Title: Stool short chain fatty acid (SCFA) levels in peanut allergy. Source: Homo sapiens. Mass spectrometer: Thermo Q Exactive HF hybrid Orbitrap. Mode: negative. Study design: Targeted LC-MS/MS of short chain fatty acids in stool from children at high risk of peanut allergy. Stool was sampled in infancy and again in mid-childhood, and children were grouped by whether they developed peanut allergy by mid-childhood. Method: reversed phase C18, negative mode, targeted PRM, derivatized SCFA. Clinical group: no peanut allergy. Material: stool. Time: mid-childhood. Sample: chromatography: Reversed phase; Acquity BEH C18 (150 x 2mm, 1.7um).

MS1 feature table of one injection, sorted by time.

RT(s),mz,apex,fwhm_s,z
291,400.909,6.7e3,2,-
291,243.955,1.1e4,86,-
291,209.012,7.3e3,8,-
291,373.905,7.0e3,3,-
291,207.011,6.8e3,4,-
291,199.097,6.5e3,3,-
291,341.905,8.1e3,14,-
291,405.876,8.1e3,19,-
291,181.931,9.4e3,28,-
291,239.934,7.5e3,4,-
291,495.846,7.1e3,2,-
291,174.933,6.5e3,2,-
292,226.900,1.0e4,14,-
292,249.924,7.6e3,2,-
292,384.874,7.0e3,4,-
292,243.917,6.9e3,5,-
292,213.076,6.6e3,2,-
292,199.001,6.4e3,3,-
292,250.884,5.8e3,3,-
292,384.884,1.5e4,54,-
292,187.060,1.1e4,30,-
292,257.048,8.6e3,18,-
292,226.069,8.3e3,2,-
292,332.916,8.3e3,3,-
292,287.915,7.6e3,2,-
292,150.885,5.9e3,2,-
292,312.875,7.5e3,3,-
292,168.947,7.1e3,2,-
293,388.873,1.0e4,47,-
293,158.892,8.3e3,20,-
293,313.880,8.2e3,3,-
293,258.891,8.1e3,5,-
293,282.879,7.6e3,9,-
293,198.894,5.9e3,1,-
293,202.960,7.7e3,6,-
293,400.909,6.9e3,2,-
293,350.923,7.0e3,2,-
293,284.906,6.3e3,5,-
293,292.900,6.1e3,3,-
293,184.889,8.6e3,21,-
293,164.894,7.9e3,5,-
293,159.084,7.1e3,7,-
294,222.919,8.8e3,11,-
294,168.946,8.7e3,8,-
294,171.019,7.9e3,4,-
294,340.877,7.8e3,6,-
294,277.906,7.3e3,10,-
294,173.044,7.0e3,2,-
294,200.009,5.8e3,2,-
294,245.102,9.2e3,14,-
294,269.906,8.8e3,5,-
294,369.860,7.5e3,18,-
294,208.916,6.5e3,2,-
294,319.889,9.1e3,26,-
294,191.931,7.8e3,3,-
294,411.881,6.1e3,3,-
294,267.046,6.0e3,2,-
294,166.960,5.8e3,9,-
294,367.906,7.3e3,14,-
295,387.875,7.7e3,7,-
295,174.914,1.8e4,27,-
295,373.905,8.1e3,7,-
295,417.924,7.1e3,6,-
295,151.039,5.8e3,2,-
295,254.905,7.4e3,9,-
295,243.087,7.3e3,5,-
295,208.982,7.0e3,1,-
295,214.883,6.0e3,2,-
295,161.044,5.9e3,5,-
296,350.923,8.5e3,6,-
296,191.930,7.8e3,2,-
296,308.911,6.5e3,4,-
296,195.906,6.3e3,5,-
297,186.911,8.6e3,7,-
297,259.909,8.3e3,15,-
297,174.995,1.6e4,13,-
297,198.922,7.6e3,6,-
297,188.887,9.4e3,49,-
297,314.873,7.6e3,3,-
297,239.934,7.1e3,6,-
298,384.874,9.7e3,11,-
298,301.934,7.6e3,8,-
298,191.930,7.4e3,5,-
298,379.089,6.3e3,1,-
298,386.862,5.8e3,3,-
298,245.893,8.2e3,4,-
298,152.882,6.8e3,4,-
298,203.092,6.5e3,2,-
298,282.953,6.3e3,4,-
298,200.997,6.2e3,1,-
298,207.877,5.9e3,1,-
298,173.936,7.9e3,3,-
298,164.045,7.4e3,9,-
299,159.981,8.5e3,42,-
299,237.955,7.9e3,6,-
299,452.871,7.8e3,3,-
299,231.871,7.3e3,2,-
299,368.919,6.2e3,2,-
299,231.087,8.5e3,13,-
299,226.900,7.9e3,8,-
